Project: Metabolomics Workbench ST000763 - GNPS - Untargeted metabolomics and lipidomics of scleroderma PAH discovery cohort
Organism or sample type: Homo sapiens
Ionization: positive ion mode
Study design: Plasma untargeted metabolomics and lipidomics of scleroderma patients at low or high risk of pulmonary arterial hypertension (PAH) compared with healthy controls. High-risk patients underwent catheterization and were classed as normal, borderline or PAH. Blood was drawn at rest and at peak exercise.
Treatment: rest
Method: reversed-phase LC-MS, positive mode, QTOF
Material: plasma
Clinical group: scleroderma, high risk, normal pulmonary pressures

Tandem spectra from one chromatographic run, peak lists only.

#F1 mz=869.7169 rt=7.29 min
184.0731 -> 17
782.5662 -> 3
811.6666 -> 100
813.6246 -> 5

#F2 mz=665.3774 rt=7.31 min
159.0799 -> 2
177.0926 -> 3
177.1275 -> 2
215.0899 -> 2
215.1441 -> 12
219.1777 -> 5
223.0547 -> 3
259.0736 -> 4
271.2040 -> 7
279.1174 -> 5
297.1268 -> 6
305.0244 -> 2
305.0381 -> 4
335.1737 -> 8
361.0929 -> 7
417.1592 -> 5
483.3496 -> 3
511.1989 -> 10
541.3492 -> 2
549.2560 -> 5
567.2656 -> 58
605.3132 -> 42
623.3246 -> 100
630.5266 -> 2
630.5454 -> 5
648.4386 -> 4
648.5458 -> 4
665.3782 -> 50

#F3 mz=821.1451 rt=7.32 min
184.0742 -> 84
185.0778 -> 5
508.3891 -> 4
598.5804 -> 5
624.5591 -> 4
625.5813 -> 6
631.5724 -> 6
638.5731 -> 13
650.5807 -> 10
651.5938 -> 6
748.5377 -> 6
749.5553 -> 5
749.5833 -> 7
761.5464 -> 17
762.5239 -> 6
762.5919 -> 100
763.5983 -> 29
763.6362 -> 7
774.5775 -> 21
775.5729 -> 8
786.5707 -> 7
803.6680 -> 7
807.6326 -> 53
808.5801 -> 21
808.6450 -> 47
809.6227 -> 8
810.5969 -> 6
814.6485 -> 9

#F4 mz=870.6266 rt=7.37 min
184.0737 -> 8
665.5892 -> 1
687.5717 -> 4
811.5606 -> 13
811.6619 -> 2
812.6538 -> 51
814.6337 -> 1
870.6394 -> 100

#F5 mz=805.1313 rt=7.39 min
184.0738 -> 73
185.0807 -> 7
361.2723 -> 8
387.2685 -> 4
612.5662 -> 8
622.5045 -> 5
653.5458 -> 9
736.5553 -> 16
746.6001 -> 13
746.6246 -> 4
747.6090 -> 6
762.5895 -> 8
773.6511 -> 75
774.6257 -> 10
774.6649 -> 5
776.5753 -> 8
777.5353 -> 13
777.5465 -> 4
777.5641 -> 6
788.5975 -> 9
788.6249 -> 24
795.6314 -> 100
796.6376 -> 7
796.6587 -> 4
797.6387 -> 3
799.6605 -> 6
800.6676 -> 6
805.1235 -> 33

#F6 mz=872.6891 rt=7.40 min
184.0734 -> 11
814.6320 -> 100

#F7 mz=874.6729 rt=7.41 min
184.0732 -> 12
185.0764 -> 1
773.6519 -> 1
774.6533 -> 1
787.6002 -> 2
815.6297 -> 3
816.6362 -> 27
874.6683 -> 100

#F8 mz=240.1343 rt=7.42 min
55.0260 -> 3
85.0411 -> 25
114.0315 -> 2
127.0875 -> 40
149.0239 -> 3
153.1013 -> 1
156.0484 -> 6
156.0758 -> 4
157.1391 -> 4
195.1247 -> 10
198.0834 -> 5
198.0952 -> 5
222.1492 -> 7
223.1154 -> 15
223.1527 -> 5
240.1319 -> 100

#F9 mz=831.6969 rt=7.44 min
184.0732 -> 99
465.3445 -> 6
773.6515 -> 100
813.6776 -> 5

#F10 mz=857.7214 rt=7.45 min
184.0731 -> 16
797.6473 -> 3
799.6647 -> 100

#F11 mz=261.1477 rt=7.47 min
88.1111 -> 6
98.9780 -> 100
99.9814 -> 31
140.0007 -> 21
141.0018 -> 17
158.9965 -> 49
159.0321 -> 23
160.0356 -> 29
201.0585 -> 4
226.1892 -> 9

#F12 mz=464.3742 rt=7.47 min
74.0980 -> 65
88.1177 -> 9
237.1695 -> 5
238.1464 -> 2
341.0125 -> 2
342.9990 -> 6
343.0132 -> 12
363.2145 -> 6
381.1668 -> 4
431.0901 -> 9
446.3663 -> 7
447.1166 -> 23
464.3768 -> 100

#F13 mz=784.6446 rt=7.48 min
146.9799 -> 4
184.0730 -> 73
185.0794 -> 4
262.2519 -> 10
263.2579 -> 10
264.2642 -> 4
586.5783 -> 9
588.5897 -> 5
601.5151 -> 12
603.5892 -> 13
604.5908 -> 31
622.6011 -> 7
725.5098 -> 20
766.6450 -> 100

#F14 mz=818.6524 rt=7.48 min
184.0726 -> 34
265.2499 -> 3
282.2781 -> 4
300.2939 -> 3
598.5891 -> 10
616.5928 -> 15
633.5718 -> 4
635.5203 -> 4
638.6089 -> 29
656.6188 -> 72
677.5287 -> 8
677.5582 -> 6
758.5225 -> 5
759.5302 -> 15
759.5775 -> 7
760.5830 -> 100
762.5997 -> 35
775.5285 -> 9
778.5487 -> 4
789.1056 -> 10
815.6214 -> 4
816.0227 -> 3

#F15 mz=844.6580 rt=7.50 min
184.0735 -> 21
369.3525 -> 6
441.2885 -> 2
646.6196 -> 3
661.5545 -> 3
664.6241 -> 26
682.6345 -> 59
785.5463 -> 21
786.6028 -> 100
788.6154 -> 29
826.6794 -> 3

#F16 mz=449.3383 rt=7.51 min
59.0633 -> 77
162.9491 -> 8
222.0223 -> 3
262.2498 -> 10
362.3823 -> 2
366.2193 -> 2
410.3037 -> 15
417.9815 -> 2
419.3113 -> 88
419.8145 -> 2
449.3380 -> 100

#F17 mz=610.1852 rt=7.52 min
73.0477 -> 1
147.0650 -> 2
221.0839 -> 9
239.2358 -> 1
263.2377 -> 3
267.0018 -> 9
281.0508 -> 7
311.2575 -> 8
313.2737 -> 39
326.9716 -> 1
337.2740 -> 29
339.2900 -> 8
355.0689 -> 42
400.9700 -> 1
400.9907 -> 3
415.0393 -> 4
489.0456 -> 1
489.0710 -> 1
575.5032 -> 60
577.1356 -> 2
593.5136 -> 5
610.1805 -> 100

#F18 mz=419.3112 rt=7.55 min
59.0618 -> 1
71.0833 -> 1
71.0893 -> 2
85.1029 -> 3
127.1521 -> 3
127.1568 -> 2
149.0246 -> 15
162.9461 -> 8
184.0709 -> 5
222.0179 -> 3
262.2442 -> 1
262.2557 -> 6
262.2698 -> 2
410.3069 -> 20
419.3110 -> 100

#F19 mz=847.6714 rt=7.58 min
184.0726 -> 19
185.0758 -> 4
662.6157 -> 5
664.5800 -> 5
760.5836 -> 4
788.5702 -> 24
788.6691 -> 10
789.6707 -> 100
809.6547 -> 2

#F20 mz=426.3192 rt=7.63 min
86.1032 -> 1
118.9229 -> 1
136.9299 -> 2
162.9469 -> 11
166.0595 -> 1
180.9562 -> 1
222.0166 -> 2
222.0256 -> 1
240.0286 -> 1
264.2684 -> 12
285.1914 -> 1
294.1992 -> 1
307.2110 -> 1
404.3367 -> 2
417.3135 -> 12
426.3189 -> 100

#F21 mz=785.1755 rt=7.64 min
184.0728 -> 100
644.5967 -> 15
767.6274 -> 32
782.5985 -> 5
783.0862 -> 11

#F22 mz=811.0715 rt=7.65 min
86.0989 -> 3
146.9814 -> 2
184.0737 -> 17
185.0806 -> 4
605.6125 -> 4
626.5754 -> 21
627.5904 -> 68
628.5726 -> 6
652.6179 -> 3
750.5671 -> 18
750.6061 -> 3
751.5784 -> 100
752.5753 -> 11
776.5809 -> 4
787.6454 -> 10
787.6808 -> 4

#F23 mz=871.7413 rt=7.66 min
184.0726 -> 16
813.6832 -> 100
871.7350 -> 16

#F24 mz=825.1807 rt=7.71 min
124.9997 -> 3
184.0731 -> 100
185.0769 -> 6
766.5499 -> 4
776.5983 -> 3
777.5888 -> 3
813.6849 -> 12
814.6876 -> 11

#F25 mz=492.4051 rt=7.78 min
60.0836 -> 3
100.1090 -> 3
101.1070 -> 4
102.1280 -> 100
251.0426 -> 4
307.0997 -> 5
307.1100 -> 2
363.1700 -> 17
391.2546 -> 2
419.2329 -> 11
419.2571 -> 2
420.3401 -> 4
475.2990 -> 38
492.4073 -> 56

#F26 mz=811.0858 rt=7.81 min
184.0724 -> 17
252.2661 -> 4
264.2684 -> 32
282.2787 -> 4
600.6273 -> 2
612.6066 -> 17
613.6023 -> 3
627.5722 -> 5
630.6171 -> 50
631.6144 -> 6
648.6325 -> 5
751.5840 -> 12
752.5825 -> 4
792.6684 -> 100
793.6647 -> 12
808.5843 -> 5
808.6984 -> 2

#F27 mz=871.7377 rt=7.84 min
184.0731 -> 15
766.6576 -> 4
784.6651 -> 2
811.6700 -> 2
813.6830 -> 100
871.7440 -> 33

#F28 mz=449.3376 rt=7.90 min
59.0628 -> 59
162.9492 -> 2
222.0225 -> 1
411.3263 -> 2
420.3230 -> 14
428.8100 -> 3
449.3378 -> 100

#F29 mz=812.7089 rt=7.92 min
184.0733 -> 34
627.5342 -> 3
632.6214 -> 5
640.5981 -> 10
764.5901 -> 22
794.6776 -> 15
801.6840 -> 100
802.6900 -> 6

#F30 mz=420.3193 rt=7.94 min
88.1161 -> 4
118.9198 -> 2
129.0170 -> 2
139.0033 -> 2
149.0294 -> 5
162.9465 -> 13
171.1429 -> 2
180.9526 -> 2
185.0791 -> 5
222.0231 -> 8
236.1361 -> 2
240.9457 -> 6
250.2544 -> 7
264.2682 -> 11
268.9778 -> 1
288.1880 -> 5
297.0042 -> 2
313.0079 -> 4
325.0217 -> 2
325.0421 -> 13
337.1532 -> 2
337.2245 -> 4
343.0474 -> 2
403.1334 -> 4
403.2255 -> 10
411.3026 -> 5
411.3166 -> 18
420.3178 -> 100
